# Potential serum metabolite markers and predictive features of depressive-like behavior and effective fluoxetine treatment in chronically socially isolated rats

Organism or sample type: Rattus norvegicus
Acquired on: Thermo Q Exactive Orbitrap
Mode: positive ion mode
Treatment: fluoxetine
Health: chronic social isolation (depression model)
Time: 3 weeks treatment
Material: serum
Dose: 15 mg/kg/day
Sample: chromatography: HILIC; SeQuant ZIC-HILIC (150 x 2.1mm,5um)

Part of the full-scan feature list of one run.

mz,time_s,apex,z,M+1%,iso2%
348.0787,835,3.5e5,1,14,-
187.1438,835,3.1e5,-,-,-
60.0446,835,2.5e5,-,-,-
358.1122,835,9.8e4,-,-,-
83.0805,835,5.7e4,-,-,-
622.1708,835,5.3e4,-,-,-
595.1518,835,5.3e4,-,-,-
83.0407,835,5.2e4,-,-,-
392.1048,835,4.7e4,-,-,-
105.0445,835,2.6e4,-,-,-
128.0618,835,1.7e4,-,-,-
216.0838,835,1.7e4,-,-,-
108.0573,835,1.6e4,-,-,-
296.0651,838,1.3e6,1,7,4
84.0573,838,7.3e5,1,5,-
221.0181,838,6.7e5,1,5,-
84.0806,838,6.7e5,-,-,-
130.1589,838,5.9e5,-,-,-
794.2956,838,5.5e5,1,30,-
259.1071,838,5.5e5,-,-,-
124.9994,838,5.0e5,-,-,-
64.5263,838,4.0e5,-,-,-
86.0962,838,3.7e5,-,-,-
79.0290,838,3.1e5,-,-,-
605.1812,838,3.0e5,1,18,-
223.9880,838,2.8e5,-,-,-
537.6954,838,2.1e5,-,-,-
408.6426,838,2.0e5,2,28,-
140.0105,838,1.9e5,-,-,-
166.0260,838,1.8e5,-,-,-
553.1674,838,1.6e5,-,-,-
317.1578,838,1.6e5,-,-,-
141.9577,838,1.4e5,-,-,-
98.9842,838,1.3e5,-,-,-
443.5873,838,9.6e4,-,-,-
442.6360,838,9.4e4,-,-,-
284.1058,838,7.6e4,-,-,-
82.0416,838,6.3e4,-,-,-
70.0217,838,6.3e4,-,-,-
209.9458,838,6.2e4,-,-,-
380.0158,838,5.2e4,-,-,-
185.1282,838,4.9e4,-,-,-
131.0813,838,4.7e4,-,-,-
811.6009,838,4.5e4,-,-,-
64.7772,838,4.5e4,-,-,-
673.1675,838,3.2e4,-,-,-
188.1278,838,2.7e4,-,-,-
203.2226,838,2.4e4,-,-,-
150.0911,838,2.0e4,-,-,-
115.0945,838,1.8e4,-,-,-
154.9900,842,1.1e6,-,-,-
138.9951,842,9.3e5,-,-,-
224.0114,842,8.8e5,-,-,-
110.0199,842,6.6e5,-,-,-
139.9877,842,3.4e5,-,-,-
180.0215,842,3.4e5,-,-,-
196.0165,842,3.3e5,-,-,-
180.9894,842,2.9e5,-,-,-
358.0341,842,2.5e5,-,-,-
181.0141,842,2.1e5,-,-,-
181.9880,842,2.0e5,-,-,-
226.0118,842,1.7e5,-,-,-
213.1594,842,1.5e5,-,-,-
157.0057,842,1.4e5,-,-,-
141.9832,842,1.2e5,-,-,-
186.9807,842,1.2e5,-,-,-
137.9872,842,1.2e5,-,-,-
169.9769,842,1.1e5,-,-,-
155.9737,842,9.6e4,-,-,-
195.0052,842,8.5e4,-,-,-
153.0107,842,8.2e4,-,-,-
103.9551,842,7.3e4,-,-,-
152.9946,842,7.2e4,-,-,-
97.9682,842,6.6e4,-,-,-
128.9506,842,6.4e4,-,-,-
196.0034,842,5.7e4,-,-,-
136.9998,842,5.5e4,-,-,-
83.0800,842,4.7e4,-,-,-
137.9982,842,3.7e4,-,-,-
83.0739,842,2.5e4,-,-,-
119.0603,842,2.0e4,-,-,-
231.1700,845,5.6e5,1,11,-
141.1132,845,4.1e5,-,-,-
72.0808,845,3.6e5,-,-,-
124.0887,845,1.4e5,-,-,-
83.0671,845,6.7e4,-,-,-
173.1283,845,5.5e4,-,-,-
416.0655,845,5.0e4,-,-,-
365.0686,845,5.0e4,-,-,-
83.0435,845,2.0e4,-,-,-
105.0448,845,2.0e4,-,-,-
147.1126,848,5.4e4,-,-,-
521.3420,848,4.1e4,-,-,-
253.1517,848,2.8e4,-,-,-
226.1546,851,2.0e4,-,-,-
161.1282,855,2.2e5,-,-,-
244.1651,855,8.6e4,-,-,-
83.0686,855,8.1e4,-,-,-
254.1494,855,3.4e4,-,-,-
243.9412,855,1.6e4,-,-,-
239.0691,858,8.9e4,-,-,-
713.8426,858,4.5e4,2,58,-
216.9225,858,3.0e4,-,-,-
351.1576,858,3.0e4,-,-,-
82.0651,858,2.3e4,-,-,-
241.0288,858,1.9e4,-,-,-
151.0614,858,1.6e4,-,-,-
141.1133,861,3.2e5,-,-,-
107.9667,861,4.6e4,-,-,-
133.0631,861,2.2e4,-,-,-
229.1291,865,7.5e5,-,-,-
251.1109,865,1.2e5,-,-,-
132.9870,865,1.6e4,-,-,-
242.0752,865,1.6e4,-,-,-
135.0026,868,1.3e5,-,-,-
296.1269,868,7.5e4,-,-,-
202.1223,868,2.0e4,-,-,-
174.1122,868,1.9e4,-,-,-
230.2477,868,1.7e4,-,-,-
164.1067,868,1.6e4,-,-,-
245.1854,871,8.7e5,1,15,-
133.1333,871,7.0e5,1,7,-
84.0806,871,6.9e5,-,-,-
61.0398,871,6.2e5,-,-,-
72.0807,871,4.1e5,-,-,-
187.1438,871,1.3e5,-,-,-
81.0422,871,4.0e4,-,-,-
520.5072,871,2.1e4,-,-,-
254.0936,871,2.1e4,-,-,-
236.1639,871,1.9e4,-,-,-
98.0962,871,1.9e4,-,-,-
97.0633,871,1.8e4,-,-,-
68.0495,871,1.7e4,-,-,-
121.9742,871,1.6e4,-,-,-
197.0005,875,1.3e6,1,5,10
90.0548,875,1.2e6,-,-,-
146.9801,875,1.1e6,1,4,-
130.1588,875,6.0e5,-,-,-
110.0199,875,5.9e5,-,-,-
114.0661,875,5.7e5,-,-,-
224.0112,875,5.1e5,-,-,-
60.0558,875,4.3e5,-,-,-
60.0446,875,2.4e5,-,-,-
141.9579,875,1.9e5,-,-,-
180.0216,875,1.9e5,-,-,-
196.0165,875,1.7e5,-,-,-
181.9879,875,1.6e5,-,-,-
181.0140,875,1.3e5,-,-,-
226.0116,875,1.1e5,-,-,-
128.9505,875,5.4e4,-,-,-
183.9851,875,4.8e4,-,-,-
238.0268,875,4.4e4,-,-,-
105.9532,875,3.1e4,-,-,-
146.1173,875,2.7e4,-,-,-
406.3284,875,2.1e4,-,-,-
270.1906,875,1.6e4,-,-,-
309.1292,875,1.6e4,-,-,-
162.0911,875,1.6e4,-,-,-
138.9951,878,5.0e5,-,-,-
74.0600,878,4.4e5,-,-,-
180.9894,878,2.1e5,-,-,-
70.0651,878,1.6e5,-,-,-
186.9807,878,1.2e5,-,-,-
157.0057,878,8.2e4,-,-,-
195.0052,878,8.1e4,-,-,-
155.9736,878,8.1e4,-,-,-
209.9457,878,8.0e4,-,-,-
169.9770,878,7.4e4,-,-,-
200.9962,878,6.7e4,-,-,-
137.9872,878,5.7e4,-,-,-
195.9932,878,5.7e4,-,-,-
113.9633,878,4.4e4,-,-,-
136.9999,878,3.9e4,-,-,-
238.0888,878,3.7e4,-,-,-
354.9308,878,3.5e4,-,-,-
201.9906,878,3.5e4,-,-,-
97.9682,878,3.1e4,-,-,-
111.9842,878,2.7e4,-,-,-
213.9825,878,2.6e4,-,-,-
128.1432,878,2.1e4,-,-,-
105.0698,878,1.8e4,-,-,-
180.0863,881,3.4e5,-,-,-
162.0758,881,1.8e5,-,-,-
172.1078,881,1.1e5,-,-,-
217.1541,881,6.3e4,-,-,-
203.1399,881,5.6e4,-,-,-
202.0683,881,5.0e4,-,-,-
209.1281,881,4.3e4,-,-,-
270.9771,881,3.2e4,-,-,-
72.0444,881,2.6e4,-,-,-
134.0810,881,1.7e4,-,-,-
141.1132,885,3.9e5,-,-,-
220.1053,885,3.2e5,-,-,-
199.1186,885,2.0e5,-,-,-
255.1333,885,1.4e5,1,16,-
82.9448,885,2.1e4,-,-,-
182.0810,885,1.6e4,-,-,-
221.0919,885,1.5e4,-,-,-
198.1234,888,9.4e5,-,-,-
154.1336,888,2.7e5,-,-,-
260.1599,888,1.8e5,-,-,-
299.1821,888,3.6e4,-,-,-
113.1071,888,3.0e4,-,-,-
178.9905,888,2.4e4,-,-,-
202.1071,888,1.8e4,-,-,-
191.1538,888,1.6e4,-,-,-
266.1857,891,3.8e4,-,-,-
225.1317,894,1.7e5,-,-,-
204.1471,894,1.1e5,-,-,-
158.1285,894,1.1e5,-,-,-
247.1135,894,5.0e4,-,-,-
229.0791,894,4.7e4,-,-,-
172.0577,894,1.7e4,-,-,-
132.1017,898,1.2e6,-,-,-
125.0151,898,2.4e5,-,-,-
124.0887,898,1.4e5,-,-,-
884.7055,898,8.1e4,-,-,-
884.4552,898,6.4e4,-,-,-
83.0802,898,4.1e4,-,-,-
95.0438,898,2.0e4,-,-,-
112.0392,898,1.7e4,-,-,-
134.0711,898,1.7e4,-,-,-
217.1542,901,9.0e4,-,-,-
83.0517,901,7.0e4,-,-,-
413.2650,901,2.6e4,-,-,-
151.0304,901,2.5e4,-,-,-
136.1119,901,1.9e4,-,-,-
180.1016,901,1.8e4,-,-,-
141.0506,904,4.2e4,-,-,-
165.0673,904,3.5e4,-,-,-
130.1589,908,6.0e5,-,-,-
197.1030,908,4.5e5,-,-,-
219.0848,908,1.4e5,-,-,-
180.0863,908,1.3e5,-,-,-
211.1187,908,8.4e4,-,-,-
206.1140,908,7.5e4,-,-,-
110.0712,908,6.8e4,-,-,-
247.1395,908,5.6e4,-,-,-
118.0801,908,1.7e4,-,-,-
88.0756,911,1.1e6,-,-,-
84.0806,911,7.5e5,-,-,-
74.0600,911,3.7e5,-,-,-
152.0358,911,3.4e5,1,11,6
61.0286,911,1.6e5,-,-,-
276.1548,911,1.2e5,-,-,-
170.0408,911,5.7e4,-,-,-
393.2967,911,5.6e4,-,-,-
228.0967,911,3.0e4,-,-,-
265.0149,911,2.8e4,-,-,-
154.0860,911,2.2e4,-,-,-
201.0732,911,2.0e4,-,-,-
248.9827,911,1.9e4,-,-,-
119.0602,911,1.8e4,-,-,-
121.0395,911,1.7e4,-,-,-
168.1493,911,1.7e4,-,-,-
184.0566,911,1.6e4,-,-,-
115.0945,911,1.6e4,-,-,-
238.0821,911,1.5e4,-,-,-
165.0507,914,8.8e5,1,4,12
192.0615,914,6.2e5,1,10,15
123.0401,914,4.7e5,1,9,13
164.0666,914,3.9e5,1,6,14
225.1229,914,3.0e5,1,11,-
219.1335,914,1.9e5,-,-,-
151.0963,914,1.6e5,-,-,-
206.0770,914,1.2e5,-,-,-
317.1812,914,1.0e5,-,-,-
110.0081,914,1.0e5,-,-,-
166.0511,914,9.0e4,-,-,-
288.1184,914,7.1e4,-,-,-
222.0218,914,2.9e4,-,-,-
177.9958,914,2.9e4,-,-,-
100.0788,914,2.7e4,-,-,-
82.0133,914,2.5e4,-,-,-
151.0413,914,2.2e4,-,-,-
183.0613,914,1.9e4,-,-,-
208.0747,914,1.8e4,-,-,-
139.1227,914,1.7e4,-,-,-
182.0325,914,1.6e4,-,-,-
90.0548,918,1.1e6,-,-,-
130.1588,918,6.2e5,-,-,-
60.0446,918,2.7e5,-,-,-
216.1451,918,2.1e5,-,-,-
279.6855,918,2.0e5,2,38,-
223.0743,918,1.0e5,-,-,-
108.5762,918,9.2e4,-,-,-
114.5582,918,6.1e4,-,-,-
169.0455,918,5.3e4,-,-,-
238.1114,918,4.8e4,-,-,-
146.1650,918,3.7e4,-,-,-
160.1806,918,3.6e4,-,-,-
338.3409,918,1.7e4,-,-,-
249.0447,921,5.9e5,-,-,-
203.1387,921,5.2e5,-,-,-
196.1532,921,5.2e5,-,-,-
143.1177,921,5.1e5,-,-,-
241.0306,921,3.5e5,-,-,-
210.1209,921,2.4e5,-,-,-
70.0651,921,1.4e5,-,-,-
285.1187,921,1.3e5,-,-,-
94.0449,921,1.3e5,-,-,-
245.0377,921,1.1e5,-,-,-
239.1385,921,8.0e4,-,-,-
232.1027,921,6.6e4,-,-,-
251.0406,921,4.9e4,-,-,-
293.0084,921,3.9e4,-,-,-
298.1866,921,3.1e4,-,-,-
211.0560,921,2.9e4,-,-,-
244.2377,921,1.9e4,-,-,-
129.1384,921,1.6e4,-,-,-
152.0323,921,1.6e4,-,-,-
189.1344,924,7.5e5,-,-,-
168.0766,924,9.6e4,-,-,-
188.1276,924,2.3e4,-,-,-
260.1963,927,4.1e4,-,-,-
124.0237,927,3.7e4,-,-,-
127.0864,927,2.0e4,-,-,-
193.0656,927,1.5e4,-,-,-
288.2023,931,3.3e5,-,-,-
259.1395,931,1.1e5,-,-,-
215.1134,931,8.1e4,-,-,-
189.0462,931,2.5e4,-,-,-
189.0730,934,5.0e4,-,-,-
202.1545,934,4.1e4,-,-,-
83.0805,934,3.8e4,-,-,-
518.3209,934,1.8e4,-,-,-
110.0199,937,4.7e5,-,-,-
224.0112,937,4.6e5,-,-,-
180.9895,937,2.0e5,-,-,-
141.9579,937,1.5e5,-,-,-
226.0116,937,1.2e5,-,-,-
186.9807,937,1.1e5,-,-,-
155.9736,937,7.8e4,-,-,-
147.9834,937,4.3e4,-,-,-
362.1799,937,2.7e4,-,-,-
184.1443,937,1.7e4,-,-,-
151.0612,937,1.7e4,-,-,-
304.1607,941,4.2e5,-,-,-
246.1443,941,1.8e5,-,-,-
286.1754,941,1.7e5,1,17,-
199.0009,941,1.4e5,-,-,-
83.0520,941,7.9e4,-,-,-
100.0790,941,2.8e4,-,-,-
230.2111,941,2.7e4,-,-,-
174.0815,941,2.0e4,-,-,-
90.0548,944,1.2e6,-,-,-
154.9899,944,8.7e5,-,-,-
61.0398,944,6.7e5,-,-,-
74.0600,944,4.0e5,-,-,-
139.9876,944,2.6e5,-,-,-
153.0107,944,1.1e5,-,-,-
141.9831,944,1.0e5,-,-,-
211.1161,944,8.5e4,-,-,-
195.0051,944,8.5e4,-,-,-
170.1284,944,8.3e4,-,-,-
128.9505,944,7.0e4,-,-,-
137.9872,944,7.0e4,-,-,-
183.0096,944,6.7e4,-,-,-
200.9961,944,6.5e4,-,-,-
113.9632,944,5.5e4,-,-,-
190.1314,944,5.4e4,-,-,-
238.0267,944,4.6e4,-,-,-
196.0036,944,4.4e4,-,-,-
111.9842,944,4.2e4,-,-,-
153.1019,944,3.5e4,-,-,-
133.0630,944,3.3e4,-,-,-
172.1077,944,2.9e4,-,-,-
233.0980,944,2.9e4,-,-,-
178.9905,944,2.4e4,-,-,-
193.1432,944,2.0e4,-,-,-
225.1956,944,1.8e4,-,-,-
83.0754,944,1.7e4,-,-,-
164.9203,947,9.5e4,-,-,-
171.1124,947,3.2e4,-,-,-
92.1101,947,2.7e4,-,-,-
106.0861,947,2.5e4,-,-,-
101.0610,947,2.5e4,-,-,-
180.1017,947,2.2e4,-,-,-
222.0676,947,1.9e4,-,-,-
109.0714,947,1.6e4,-,-,-
203.1387,950,1.1e6,1,11,-
114.0660,950,5.2e5,-,-,-
171.0762,950,8.0e4,-,-,-
205.1543,950,8.0e4,-,-,-
142.9383,950,7.0e4,-,-,-
183.9649,950,4.5e4,-,-,-
157.0605,950,4.5e4,-,-,-
140.1067,950,4.3e4,-,-,-
272.1598,950,3.3e4,-,-,-
244.0233,950,3.1e4,-,-,-
170.0812,950,3.1e4,-,-,-
168.0652,950,3.0e4,-,-,-
170.1171,950,2.2e4,-,-,-
277.2002,950,2.2e4,-,-,-
521.3419,950,2.2e4,-,-,-
127.0725,950,1.9e4,-,-,-
204.1340,954,2.2e5,-,-,-
109.0759,954,2.0e5,-,-,-
171.0897,954,1.8e5,-,-,-
126.1024,954,1.1e5,-,-,-
